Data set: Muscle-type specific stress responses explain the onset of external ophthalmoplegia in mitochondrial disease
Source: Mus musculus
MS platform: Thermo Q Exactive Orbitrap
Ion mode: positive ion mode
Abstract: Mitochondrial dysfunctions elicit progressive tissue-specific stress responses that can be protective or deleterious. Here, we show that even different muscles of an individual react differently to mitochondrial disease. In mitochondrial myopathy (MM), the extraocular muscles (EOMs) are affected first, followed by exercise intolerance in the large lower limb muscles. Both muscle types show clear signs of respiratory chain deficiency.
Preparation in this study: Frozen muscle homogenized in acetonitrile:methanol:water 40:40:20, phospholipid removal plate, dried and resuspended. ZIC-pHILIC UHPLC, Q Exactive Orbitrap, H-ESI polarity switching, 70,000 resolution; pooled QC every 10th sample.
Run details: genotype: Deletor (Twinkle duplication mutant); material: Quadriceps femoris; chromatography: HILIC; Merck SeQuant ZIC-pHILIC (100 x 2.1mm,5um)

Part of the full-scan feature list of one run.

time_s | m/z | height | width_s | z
580 | 158.154 | 2.3e5 | 16 | -
580 | 298.814 | 2.1e5 | 9 | -
580 | 288.007 | 1.8e5 | 8 | -
580 | 320.091 | 1.6e5 | 7 | -
580 | 233.845 | 1.5e5 | 6 | -
580 | 642.697 | 1.4e5 | 5 | -
580 | 326.254 | 1.3e5 | 7 | -
581 | 60.081 | 7.8e5 | 5 | -
581 | 372.752 | 6.7e5 | 10 | -
581 | 340.830 | 6.4e5 | 14 | -
581 | 318.784 | 4.0e5 | 13 | -
581 | 129.066 | 3.5e5 | 9 | -
581 | 540.742 | 3.2e5 | 13 | -
581 | 389.856 | 2.5e5 | 9 | -
581 | 452.699 | 2.3e5 | 12 | -
581 | 81.988 | 1.8e5 | 10 | -
581 | 75.063 | 1.7e5 | 7 | -
581 | 740.654 | 1.6e5 | 7 | -
581 | 358.197 | 1.5e5 | 9 | -
581 | 516.698 | 1.5e5 | 10 | -
581 | 234.866 | 1.4e5 | 6 | -
581 | 198.923 | 1.3e5 | 9 | -
581 | 374.750 | 1.3e5 | 5 | -
583 | 59.061 | 1.0e6 | 14 | -
583 | 176.884 | 6.7e5 | 9 | -
583 | 100.076 | 3.8e5 | 21 | -
583 | 100.112 | 2.3e5 | 14 | -
583 | 144.982 | 2.1e5 | 10 | -
584 | 72.081 | 4.1e5 | 17 | -
584 | 78.956 | 1.7e5 | 12 | -
585 | 102.055 | 1.9e6 | 6 | -
585 | 104.107 | 2.7e5 | 3 | -
586 | 247.140 | 2.4e6 | 8 | 1
586 | 439.802 | 1.0e6 | 5 | -
586 | 230.922 | 9.3e5 | 6 | -
586 | 395.812 | 8.3e5 | 5 | -
586 | 301.890 | 7.6e5 | 7 | -
586 | 358.948 | 5.8e5 | 5 | -
586 | 334.022 | 5.7e5 | 5 | -
586 | 501.803 | 5.2e5 | 5 | -
586 | 219.027 | 3.9e5 | 15 | -
586 | 403.844 | 3.8e5 | 5 | -
586 | 539.758 | 3.7e5 | 3 | -
586 | 69.045 | 3.1e5 | 19 | -
586 | 227.032 | 3.1e5 | 3 | -
586 | 112.087 | 2.2e5 | 12 | -
586 | 396.904 | 1.4e5 | 5 | -
587 | 283.880 | 1.4e6 | 7 | -
587 | 464.861 | 1.2e6 | 7 | -
587 | 341.844 | 1.1e6 | 6 | -
587 | 401.847 | 8.8e5 | 6 | -
587 | 553.169 | 8.4e5 | 7 | -
587 | 502.816 | 4.9e5 | 5 | -
587 | 422.868 | 4.2e5 | 5 | -
587 | 285.878 | 3.2e5 | 5 | -
587 | 217.107 | 2.8e5 | 20 | -
587 | 507.154 | 2.7e5 | 5 | -
587 | 305.146 | 2.2e5 | 9 | -
587 | 90.091 | 1.7e5 | 14 | -
588 | 366.902 | 2.6e6 | 6 | -
588 | 245.924 | 2.5e6 | 8 | -
588 | 459.037 | 1.9e6 | 5 | -
588 | 408.894 | 1.5e6 | 6 | -
588 | 527.875 | 1.4e6 | 5 | -
588 | 420.871 | 1.4e6 | 6 | -
588 | 203.223 | 8.8e5 | 21 | -
588 | 529.873 | 8.0e5 | 5 | -
588 | 58.065 | 6.4e5 | 10 | -
588 | 262.103 | 5.4e5 | 6 | -
588 | 446.159 | 5.1e5 | 6 | -
588 | 466.858 | 4.9e5 | 5 | -
588 | 362.084 | 4.6e5 | 8 | -
588 | 410.892 | 4.1e5 | 5 | -
588 | 345.078 | 3.9e5 | 10 | -
588 | 98.984 | 3.8e5 | 6 | -
588 | 236.993 | 3.4e5 | 10 | -
588 | 185.960 | 3.2e5 | 7 | -
588 | 172.116 | 3.2e5 | 6 | -
588 | 247.922 | 2.8e5 | 7 | -
588 | 322.063 | 2.6e5 | 5 | -
588 | 205.928 | 2.1e5 | 8 | -
588 | 198.097 | 2.0e5 | 9 | -
588 | 124.059 | 2.0e5 | 5 | -
588 | 442.056 | 1.9e5 | 5 | -
589 | 184.073 | 2.3e6 | 9 | -
589 | 128.026 | 1.7e6 | 3 | -
589 | 284.107 | 1.7e6 | 10 | -
589 | 614.934 | 1.4e6 | 5 | -
589 | 421.081 | 1.4e6 | 6 | -
589 | 328.946 | 1.1e6 | 7 | -
589 | 491.917 | 9.4e5 | 5 | -
589 | 546.095 | 7.5e5 | 5 | -
589 | 739.949 | 7.1e5 | 7 | -
589 | 495.953 | 5.2e5 | 7 | -
589 | 283.110 | 4.8e5 | 7 | -
589 | 86.096 | 4.3e5 | 8 | -
591 | 259.108 | 1.5e6 | 7 | -
591 | 104.107 | 1.2e6 | 8 | -
591 | 125.000 | 1.2e6 | 8 | -
591 | 64.526 | 7.0e5 | 8 | -
591 | 620.967 | 5.4e5 | 9 | -
591 | 703.988 | 5.3e5 | 5 | -
591 | 332.983 | 3.4e5 | 5 | -
591 | 245.080 | 3.1e5 | 8 | -
591 | 174.087 | 2.8e5 | 6 | -
591 | 58.065 | 2.8e5 | 8 | -
591 | 257.669 | 1.9e5 | 7 | -
592 | 255.145 | 1.5e6 | 8 | -
592 | 701.992 | 1.3e6 | 6 | -
592 | 126.061 | 9.2e5 | 7 | -
592 | 745.981 | 5.7e5 | 5 | -
592 | 59.890 | 4.7e5 | 7 | -
592 | 457.997 | 3.9e5 | 6 | -
592 | 88.076 | 3.1e5 | 14 | -
592 | 59.889 | 3.0e5 | 7 | -
592 | 59.073 | 2.6e5 | 6 | -
593 | 126.013 | 8.7e5 | 6 | -
594 | 789.050 | 1.6e6 | 9 | -
594 | 726.543 | 8.7e5 | 8 | -
594 | 454.094 | 4.4e5 | 5 | -
594 | 69.563 | 2.5e5 | 5 | -
595 | 540.024 | 1.6e6 | 12 | -
595 | 643.107 | 1.5e6 | 8 | 1
595 | 768.120 | 1.0e6 | 5 | -
595 | 389.179 | 9.2e5 | 6 | -
595 | 55.673 | 6.7e5 | 9 | -
595 | 437.068 | 6.6e5 | 7 | -
595 | 562.082 | 6.5e5 | 6 | -
595 | 169.044 | 5.6e5 | 8 | -
595 | 583.011 | 4.8e5 | 5 | -
595 | 55.672 | 4.5e5 | 9 | -
595 | 164.978 | 3.8e5 | 9 | -
596 | 645.058 | 1.1e6 | 6 | -
596 | 295.027 | 8.9e5 | 9 | -
596 | 753.091 | 5.1e5 | 5 | -
598 | 751.095 | 1.8e6 | 9 | -
599 | 126.018 | 2.8e6 | 9 | -
599 | 261.145 | 1.9e6 | 10 | -
599 | 125.984 | 1.3e6 | 13 | -
599 | 126.030 | 1.2e6 | 9 | -
599 | 145.044 | 9.6e5 | 10 | -
599 | 252.035 | 9.2e5 | 8 | -
599 | 126.037 | 5.9e5 | 9 | -
600 | 132.094 | 2.8e6 | 19 | -
600 | 545.077 | 2.6e6 | 7 | -
600 | 465.099 | 2.0e6 | 7 | -
600 | 757.149 | 2.0e6 | 5 | -
600 | 127.019 | 1.8e6 | 20 | -
600 | 253.041 | 1.7e6 | 10 | -
600 | 590.114 | 8.3e5 | 7 | -
601 | 131.916 | 2.4e6 | 17 | -
601 | 127.028 | 8.8e5 | 13 | -
602 | 134.077 | 2.6e6 | 19 | -
602 | 763.204 | 2.2e6 | 6 | -
602 | 382.106 | 2.1e6 | 7 | -
602 | 115.050 | 1.2e6 | 16 | -
603 | 769.258 | 2.5e6 | 8 | -
606 | 57.045 | 2.2e6 | 9 | -
607 | 775.313 | 2.7e6 | 8 | -
607 | 557.186 | 1.9e6 | 10 | -
609 | 91.058 | 2.8e6 | 17 | -
609 | 432.171 | 2.3e6 | 9 | -
609 | 245.136 | 1.4e6 | 9 | -
609 | 91.687 | 6.5e5 | 17 | -
610 | 301.102 | 1.8e6 | 8 | -
610 | 394.216 | 1.8e6 | 8 | -
612 | 295.048 | 2.7e6 | 7 | -
612 | 230.096 | 1.6e6 | 20 | -
612 | 333.003 | 1.1e6 | 12 | -
613 | 433.106 | 2.4e6 | 5 | -
613 | 207.989 | 2.3e6 | 6 | -
614 | 477.116 | 1.3e6 | 5 | -
614 | 186.036 | 1.2e6 | 9 | -
614 | 191.066 | 8.7e5 | 13 | -
615 | 201.934 | 2.7e6 | 13 | -
615 | 129.066 | 1.7e6 | 9 | -
615 | 229.022 | 1.6e6 | 8 | -
615 | 293.146 | 8.5e5 | 7 | -
616 | 110.027 | 2.7e6 | 10 | -
616 | 454.160 | 1.6e6 | 5 | -
616 | 348.070 | 1.6e6 | 14 | -
616 | 179.048 | 1.5e6 | 9 | -
616 | 187.030 | 1.4e6 | 9 | -
616 | 87.055 | 1.1e6 | 13 | -
617 | 224.986 | 6.5e5 | 6 | -
618 | 57.045 | 8.0e5 | 6 | -
618 | 308.073 | 8.0e5 | 6 | -
618 | 76.021 | 5.9e5 | 5 | -
618 | 330.073 | 5.3e5 | 7 | -
620 | 148.073 | 2.7e6 | 9 | -
620 | 384.003 | 2.5e6 | 8 | -
620 | 171.077 | 2.3e6 | 9 | -
620 | 176.875 | 1.6e6 | 9 | -
620 | 169.061 | 1.5e6 | 7 | -
620 | 203.223 | 1.4e6 | 28 | -
620 | 171.017 | 1.3e6 | 6 | -
620 | 233.059 | 1.2e6 | 8 | -
620 | 120.066 | 1.0e6 | 16 | -
620 | 96.928 | 7.2e5 | 7 | -
620 | 100.076 | 7.2e5 | 8 | -
